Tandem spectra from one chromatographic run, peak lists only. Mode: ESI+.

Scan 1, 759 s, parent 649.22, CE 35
[272.82,7]
[288.55,5]
[289.75,5]
[324.91,21]
[325.87,8]
[327.02,11]
[361.24,6]
[367.09,3]
[489.14,100]
[490.32,6]
[591.96,6]

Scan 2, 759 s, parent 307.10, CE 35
[126.81,8]
[153.03,19]
[162.92,19]
[195.10,11]
[199.09,12]
[202.92,10]
[216.78,22]
[219.27,36]
[229.01,44]
[231.30,17]
[241.08,12]
[242.91,38]
[247.00,17]
[260.76,16]
[271.03,100]
[277.19,22]
[279.27,25]
[288.97,72]

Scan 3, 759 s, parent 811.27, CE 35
[376.43,39]
[497.43,83]
[556.22,45]
[614.48,29]
[648.64,29]
[677.61,27]
[679.82,38]
[713.06,23]
[724.73,33]
[738.70,100]
[764.59,77]

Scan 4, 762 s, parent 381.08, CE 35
[130.37,3]
[191.08,12]
[200.89,29]
[205.23,4]
[218.87,100]
[251.78,11]
[291.07,33]
[338.50,5]
[345.55,4]
[363.24,14]

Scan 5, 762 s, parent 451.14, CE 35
[127.11,8]
[145.01,24]
[162.94,40]
[184.94,8]
[192.99,8]
[213.05,44]
[214.92,10]
[225.03,16]
[241.07,89]
[253.09,43]
[270.92,80]
[288.95,74]
[307.10,8]
[324.96,19]
[391.14,9]
[397.10,10]
[414.92,15]
[433.14,100]

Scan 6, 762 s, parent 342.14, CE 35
[144.96,5]
[162.88,4]
[179.98,5]
[258.92,5]
[271.11,11]
[288.28,6]
[288.97,28]
[325.00,100]

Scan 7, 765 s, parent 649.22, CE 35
[223.07,5]
[252.97,5]
[271.02,7]
[288.96,20]
[325.00,100]
[486.75,10]

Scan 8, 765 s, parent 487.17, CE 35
[223.12,17]
[228.88,11]
[270.90,61]
[272.19,28]
[288.30,17]
[319.09,7]
[325.01,100]
[357.31,13]
[379.09,7]
[451.02,14]
[451.75,51]
[469.51,41]

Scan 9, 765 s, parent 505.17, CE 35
[175.11,5]
[197.01,5]
[254.01,9]
[254.89,16]
[256.20,8]
[258.76,5]
[266.13,6]
[280.38,5]
[289.95,19]
[297.47,6]
[308.31,9]
[313.16,9]
[325.04,93]
[326.02,100]
[336.47,11]
[434.07,11]
[469.75,13]
[487.42,39]

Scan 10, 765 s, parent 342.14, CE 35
[162.77,6]
[179.98,12]
[253.03,5]
[258.75,7]
[270.97,8]
[288.25,5]
[288.95,48]
[306.87,4]
[324.46,10]
[325.07,100]

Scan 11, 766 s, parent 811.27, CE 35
[288.52,40]
[496.32,94]
[529.45,34]
[613.29,37]
[707.56,79]
[721.91,100]
[734.59,90]
[751.90,98]
[795.70,43]

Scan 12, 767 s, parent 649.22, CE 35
[223.04,4]
[252.99,4]
[271.05,9]
[288.80,21]
[324.98,100]
[486.66,11]

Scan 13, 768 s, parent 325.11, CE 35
[126.99,4]
[128.04,3]
[144.98,4]
[162.86,6]
[163.83,8]
[224.23,3]
[254.02,8]
[259.83,7]
[271.93,23]
[289.17,12]
[289.93,100]
[308.00,9]

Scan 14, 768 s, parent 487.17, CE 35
[145.01,5]
[169.03,6]
[185.99,13]
[241.18,19]
[259.33,10]
[277.16,4]
[288.98,3]
[307.33,13]
[324.87,100]
[325.52,4]
[337.37,14]
[345.76,5]
[374.48,4]
[379.05,15]
[429.30,11]
[469.00,5]

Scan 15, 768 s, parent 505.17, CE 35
[162.96,10]
[189.85,4]
[212.14,5]
[254.16,4]
[268.35,4]
[272.05,10]
[289.87,40]
[309.54,7]
[310.36,6]
[313.23,11]
[324.92,83]
[326.06,100]
[335.35,11]
[404.01,6]
[468.53,6]
[473.65,5]
[487.04,10]
[487.78,39]

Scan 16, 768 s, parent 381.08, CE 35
[200.93,29]
[203.96,5]
[213.19,6]
[218.93,100]
[234.02,14]
[235.19,3]
[284.79,13]
[290.26,13]
[291.01,32]
[308.57,10]
[317.03,5]
[350.81,5]
[363.20,5]

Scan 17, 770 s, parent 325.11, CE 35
[127.00,3]
[145.88,5]
[162.85,4]
[163.96,6]
[254.09,8]
[259.01,3]
[259.93,12]
[271.95,23]
[289.86,100]
[308.01,8]

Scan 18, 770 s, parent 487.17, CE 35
[191.21,90]
[195.06,67]
[289.13,18]
[324.84,19]
[325.69,15]
[348.20,100]
[375.37,33]
[389.29,17]
[429.11,41]
[469.29,58]

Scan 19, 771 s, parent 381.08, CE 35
[157.18,5]
[201.08,18]
[204.19,11]
[219.04,100]
[248.74,4]
[290.21,31]
[290.87,41]
[291.86,3]
[320.70,7]
[337.51,5]
[351.06,3]
[353.49,3]
[363.16,18]

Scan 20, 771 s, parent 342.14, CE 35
[179.99,10]
[258.75,5]
[270.95,8]
[288.81,43]
[306.85,4]
[324.96,100]

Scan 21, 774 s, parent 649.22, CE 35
[224.21,20]
[254.35,6]
[271.13,16]
[289.24,21]
[289.91,17]
[325.17,100]
[326.17,42]
[370.40,21]
[398.13,17]
[452.16,6]
[487.11,27]
[488.38,4]
[489.24,21]
[631.57,7]

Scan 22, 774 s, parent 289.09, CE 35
[108.91,8]
[116.97,5]
[126.97,29]
[144.82,12]
[163.06,8]
[181.02,8]
[188.99,5]
[199.08,5]
[207.14,6]
[211.04,10]
[217.12,5]
[222.97,6]
[225.03,11]
[241.10,7]
[242.95,7]
[253.04,39]
[259.07,7]
[271.01,100]

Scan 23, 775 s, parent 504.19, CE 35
[179.96,5]
[222.12,19]
[223.15,13]
[224.72,4]
[240.68,6]
[258.62,3]
[270.68,6]
[288.40,60]
[296.66,13]
[324.26,26]
[325.10,100]
[335.51,12]
[342.14,17]
[357.54,7]
[420.33,6]
[468.58,10]
[485.18,4]
[486.77,71]

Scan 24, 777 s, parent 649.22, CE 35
[312.74,35]
[325.10,100]
[342.46,46]
[343.14,62]
[488.97,59]
[505.49,55]
[560.27,50]
[591.29,19]

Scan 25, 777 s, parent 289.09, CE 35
[96.78,5]
[98.97,5]
[117.05,6]
[126.87,35]
[144.86,24]
[152.94,8]
[162.74,8]
[181.06,7]
[211.02,21]
[222.88,12]
[225.06,13]
[228.98,6]
[235.05,8]
[241.04,11]
[243.02,7]
[252.94,38]
[271.11,100]
[279.82,8]

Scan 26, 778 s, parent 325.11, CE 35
[126.96,5]
[132.86,5]
[144.91,6]
[162.78,6]
[163.90,4]
[164.98,10]
[248.96,4]
[255.02,11]
[258.94,5]
[260.44,12]
[261.14,5]
[270.25,4]
[271.18,5]
[272.91,31]
[288.91,14]
[290.81,100]
[309.02,12]

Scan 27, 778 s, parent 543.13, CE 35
[363.14,14]
[371.03,3]
[381.10,100]

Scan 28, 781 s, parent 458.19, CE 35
[278.30,4]
[296.09,9]
[338.21,4]
[404.38,6]
[422.24,15]
[440.17,100]

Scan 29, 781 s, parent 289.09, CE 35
[96.93,7]
[98.95,5]
[116.86,6]
[126.87,36]
[144.97,12]
[162.85,7]
[199.00,9]
[211.04,11]
[223.05,9]
[225.15,6]
[229.01,6]
[235.01,5]
[241.10,7]
[243.10,8]
[253.02,52]
[259.04,5]
[261.01,5]
[271.00,100]

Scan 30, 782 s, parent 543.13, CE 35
[363.10,19]
[381.09,100]

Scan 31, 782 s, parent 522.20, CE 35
[232.08,11]
[268.63,10]
[270.27,100]
[271.23,42]
[285.30,12]
[288.83,19]
[295.72,7]
[296.57,45]
[297.46,12]
[298.58,98]
[299.31,23]
[310.57,8]
[324.74,70]
[325.38,42]
[361.11,9]
[403.50,17]
[449.67,11]
[504.31,18]

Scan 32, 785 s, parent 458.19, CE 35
[278.15,8]
[288.83,4]
[295.91,23]
[422.30,34]
[440.16,100]

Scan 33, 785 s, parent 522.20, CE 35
[258.85,10]
[267.18,10]
[268.54,15]
[270.35,92]
[271.46,8]
[288.34,10]
[295.78,15]
[296.48,9]
[297.35,44]
[298.43,45]
[299.16,7]
[324.99,100]
[327.51,6]
[342.40,38]
[352.38,7]
[431.28,27]
[486.57,13]
[504.72,8]

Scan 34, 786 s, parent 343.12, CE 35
[149.13,16]
[162.20,47]
[163.83,15]
[179.77,22]
[181.03,21]
[189.16,46]
[194.42,43]
[241.10,17]
[245.46,11]
[269.12,56]
[287.98,19]
[325.29,100]
[326.95,28]

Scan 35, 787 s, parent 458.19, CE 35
[277.87,3]
[295.68,8]
[296.42,17]
[319.16,18]
[404.34,20]
[422.15,25]
[440.10,100]

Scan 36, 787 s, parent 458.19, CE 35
[260.29,4]
[265.30,3]
[285.14,6]
[297.19,5]
[320.40,4]
[339.10,15]
[342.81,10]
[441.25,100]

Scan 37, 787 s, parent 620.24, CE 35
[253.05,4]
[258.88,4]
[270.97,7]
[278.08,3]
[288.92,25]
[306.85,4]
[324.41,9]
[325.03,44]
[342.73,16]
[440.16,10]
[457.94,100]

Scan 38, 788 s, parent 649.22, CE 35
[325.82,32]
[333.59,20]
[342.63,32]
[383.39,20]
[384.66,27]
[395.43,68]
[400.36,23]
[487.13,35]
[533.82,100]
[591.81,41]
[614.57,81]

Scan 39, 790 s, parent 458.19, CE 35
[390.45,42]
[423.08,28]
[441.31,100]

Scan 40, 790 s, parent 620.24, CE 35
[252.91,5]
[258.36,3]
[259.02,6]
[271.11,7]
[276.88,4]
[288.84,27]
[307.05,5]
[324.96,64]
[342.82,17]
[439.98,9]
[457.43,9]
[458.12,100]
[602.25,3]

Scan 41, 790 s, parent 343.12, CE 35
[145.07,26]
[162.61,30]
[177.26,8]
[181.09,7]
[243.02,23]
[248.03,22]
[258.56,20]
[265.47,9]
[271.72,19]
[281.22,16]
[283.12,22]
[289.68,38]
[290.29,20]
[307.34,13]
[315.05,23]
[316.10,26]
[324.94,64]
[326.07,100]

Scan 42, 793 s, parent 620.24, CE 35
[223.08,4]
[258.62,4]
[271.02,8]
[288.89,27]
[324.87,64]
[342.80,25]
[440.03,13]
[458.06,100]
[486.84,5]
[602.25,3]

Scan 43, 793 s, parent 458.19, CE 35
[186.98,11]
[210.21,15]
[278.35,9]
[295.02,7]
[298.17,20]
[309.41,4]
[345.14,14]
[406.26,9]
[424.23,17]
[432.51,13]
[442.24,100]

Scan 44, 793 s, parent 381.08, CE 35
[200.98,63]
[219.02,100]
[326.35,4]
[362.28,4]

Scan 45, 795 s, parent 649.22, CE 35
[241.12,5]
[243.07,5]
[259.05,11]
[271.02,5]
[271.67,11]
[276.89,5]
[288.30,7]
[289.00,20]
[306.40,6]
[307.35,5]
[324.91,100]
[345.36,9]
[370.72,5]
[468.55,6]
[485.92,13]
[486.89,51]
[595.06,27]

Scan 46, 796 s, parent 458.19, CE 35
[174.74,5]
[240.25,3]
[289.19,7]
[295.32,9]
[310.56,3]
[319.21,5]
[345.49,5]
[362.48,19]
[397.38,4]
[402.32,6]
[421.87,4]
[424.19,13]
[442.13,100]

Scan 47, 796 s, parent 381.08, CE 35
[200.91,81]
[218.98,100]
[291.10,7]
[362.92,3]

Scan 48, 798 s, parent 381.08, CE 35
[200.90,100]
[219.02,79]
[308.46,4]
[362.80,3]

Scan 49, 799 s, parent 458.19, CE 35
[242.03,6]
[262.18,8]
[279.12,5]
[289.19,10]
[296.03,4]
[298.20,11]
[309.23,7]
[326.73,4]
[370.10,87]
[406.08,4]
[413.06,6]
[415.22,11]
[423.24,5]
[424.20,15]
[441.29,7]
[442.21,100]

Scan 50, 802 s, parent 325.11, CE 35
[126.88,5]
[145.03,4]
[145.97,5]
[163.97,8]
[205.56,3]
[247.97,4]
[253.91,6]
[258.89,5]
[260.01,11]
[268.23,7]
[269.22,41]
[270.26,14]
[272.09,21]
[289.88,100]
[308.05,15]

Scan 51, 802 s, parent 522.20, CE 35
[162.76,9]
[177.06,6]
[220.99,8]
[239.19,4]
[258.75,4]
[270.42,46]
[271.35,8]
[284.30,4]
[296.55,9]
[297.41,7]
[298.38,7]
[306.78,9]
[324.89,100]
[342.53,78]
[378.01,7]
[487.04,48]
[504.49,12]
[505.12,5]

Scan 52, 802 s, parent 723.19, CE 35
[307.45,19]
[396.72,8]
[407.84,5]
[438.05,13]
[439.17,12]
[440.81,20]
[469.08,7]
[543.32,5]
[560.21,27]
[560.97,4]
[572.70,10]
[607.20,100]
[633.28,32]
[662.15,18]
[705.09,16]

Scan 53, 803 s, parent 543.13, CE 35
[363.12,22]
[370.83,8]
[381.08,100]

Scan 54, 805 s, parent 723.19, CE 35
[288.78,44]
[294.33,24]
[305.93,28]
[407.33,100]
[424.98,67]
[470.22,28]
[471.45,44]
[543.12,33]
[558.01,35]
[559.80,27]
[560.43,21]
[601.87,26]
[603.33,44]
[642.19,78]
[694.02,16]
[704.54,49]
[705.14,51]

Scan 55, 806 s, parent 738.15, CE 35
[276.15,10]
[294.12,8]
[306.07,18]
[365.97,11]
[395.98,76]
[397.26,7]
[413.96,17]
[456.22,21]
[485.88,30]
[486.49,8]
[515.21,10]
[538.92,14]
[557.80,51]
[575.05,15]
[576.10,100]
[622.16,7]
[647.11,7]
[648.34,18]

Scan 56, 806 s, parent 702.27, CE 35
[348.18,6]
[360.00,21]
[368.98,39]
[377.06,25]
[378.32,11]
[406.87,25]
[431.21,19]
[467.98,7]
[485.08,44]
[503.96,36]
[522.76,29]
[530.99,73]
[540.09,100]
[557.02,20]
[683.65,7]

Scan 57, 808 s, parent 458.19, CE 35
[241.12,4]
[404.21,9]
[422.03,11]
[440.26,100]

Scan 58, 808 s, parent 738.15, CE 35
[234.18,10]
[276.14,16]
[306.13,8]
[323.98,9]
[378.17,5]
[395.90,100]
[397.09,7]
[404.56,6]
[455.97,40]
[486.10,35]
[515.03,16]
[540.21,9]
[557.06,6]
[558.01,77]
[566.51,10]
[575.13,33]
[576.05,49]
[647.94,15]

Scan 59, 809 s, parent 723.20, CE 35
[219.14,67]
[379.30,49]
[381.25,31]
[389.14,91]
[392.83,18]
[407.35,59]
[539.28,73]
[561.06,100]
[561.86,14]
[573.40,26]
[633.38,10]
[692.34,25]
[704.71,16]

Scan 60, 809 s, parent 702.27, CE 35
[283.37,9]
[316.25,4]
[360.27,14]
[377.91,17]
[431.07,13]
[438.49,3]
[448.82,6]
[451.12,8]
[473.95,8]
[492.04,4]
[504.21,6]
[509.82,31]
[510.52,3]
[531.12,100]
[540.06,54]
[684.11,19]
[685.23,6]

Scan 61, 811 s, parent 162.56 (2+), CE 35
[84.85,8]
[96.88,18]
[98.92,3]
[102.95,4]
[106.93,9]
[114.94,4]
[116.93,75]
[120.89,3]
[126.95,16]
[134.99,17]
[144.92,100]

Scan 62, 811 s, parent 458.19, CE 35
[296.11,4]
[404.27,16]
[422.22,13]
[440.18,100]

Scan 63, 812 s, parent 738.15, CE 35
[275.99,10]
[294.14,6]
[305.85,10]
[324.14,6]
[365.90,6]
[395.20,6]
[395.97,100]
[413.56,12]
[414.16,6]
[455.96,15]
[467.52,6]
[486.03,32]
[491.99,7]
[521.01,4]
[557.81,78]
[575.71,34]
[588.13,7]
[648.21,7]

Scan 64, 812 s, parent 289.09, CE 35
[108.89,7]
[116.99,6]
[126.96,38]
[144.85,24]
[162.82,13]
[180.99,7]
[198.98,11]
[207.98,16]
[210.84,13]
[217.01,5]
[222.92,14]
[229.12,6]
[241.02,7]
[243.02,12]
[252.99,38]
[261.18,6]
[270.99,100]
[280.10,21]

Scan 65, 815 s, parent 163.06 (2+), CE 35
[84.85,11]
[88.84,4]
[96.85,16]
[98.88,3]
[102.87,6]
[106.85,8]
[114.87,5]
[116.92,75]
[120.89,6]
[126.94,16]
[134.92,31]
[144.88,100]

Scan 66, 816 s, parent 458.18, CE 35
[259.95,3]
[296.13,5]
[319.16,4]
[338.25,8]
[392.28,5]
[404.33,16]
[422.13,15]
[440.26,100]

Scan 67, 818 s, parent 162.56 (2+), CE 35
[84.87,9]
[90.93,4]
[96.95,16]
[102.02,3]
[102.92,8]
[106.82,10]
[114.92,5]
[116.84,65]
[120.96,3]
[126.95,13]
[134.79,20]
[144.89,100]

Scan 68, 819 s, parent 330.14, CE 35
[126.97,8]
[144.92,9]
[197.99,4]
[258.77,13]
[276.86,4]
[294.97,100]
[312.05,16]

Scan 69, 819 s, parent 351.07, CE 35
[126.92,3]
[189.00,13]
[201.00,100]
[216.98,7]
[275.12,4]
[297.32,5]
[305.26,10]
[315.17,6]
[322.22,6]
[332.31,29]
[333.25,13]
[334.31,3]

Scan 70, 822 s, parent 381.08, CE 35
[200.95,100]
[219.00,91]
[221.82,4]
[269.23,3]
[283.05,4]
[290.33,52]
[291.02,3]
[293.13,4]
[297.23,6]
[320.82,9]
[335.06,6]
[345.24,22]
[362.96,39]

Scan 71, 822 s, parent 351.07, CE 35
[138.04,7]
[188.95,38]
[200.94,100]
[204.18,12]
[205.30,7]
[209.87,6]
[237.17,17]
[260.77,8]
[265.35,21]
[271.01,7]
[285.05,5]
[292.24,12]
[305.08,27]
[314.04,8]
[315.38,9]
[332.53,38]
[333.33,18]

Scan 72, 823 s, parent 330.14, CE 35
[126.90,5]
[144.91,8]
[258.41,5]
[259.05,10]
[276.89,3]
[294.94,100]
[312.06,18]

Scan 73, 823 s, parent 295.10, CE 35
[114.95,5]
[126.91,7]
[144.95,4]
[154.03,15]
[162.94,5]
[165.87,4]
[216.97,8]
[234.96,8]
[239.13,4]
[241.25,5]
[249.04,5]
[250.14,5]
[258.95,26]
[264.92,3]
[267.10,3]
[277.17,100]

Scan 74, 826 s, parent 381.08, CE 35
[162.85,5]
[200.15,12]
[201.02,42]
[219.04,100]
[224.75,16]
[247.10,3]
[265.13,7]
[273.07,5]
[282.95,3]
[290.60,47]
[291.25,28]
[308.01,4]
[308.64,5]
[321.12,6]
[345.67,10]
[362.93,12]

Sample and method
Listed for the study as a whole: Daucus carota, Capsicum annuum, Malus pumila, Brassica oleracea var. italica
Mass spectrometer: LTQ-FT (Thermo Fisher Scientific)
This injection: tissue: flesh of fruit; isolate: KDRI2022_SE62_KP007; organism: Vitis sp.
Project: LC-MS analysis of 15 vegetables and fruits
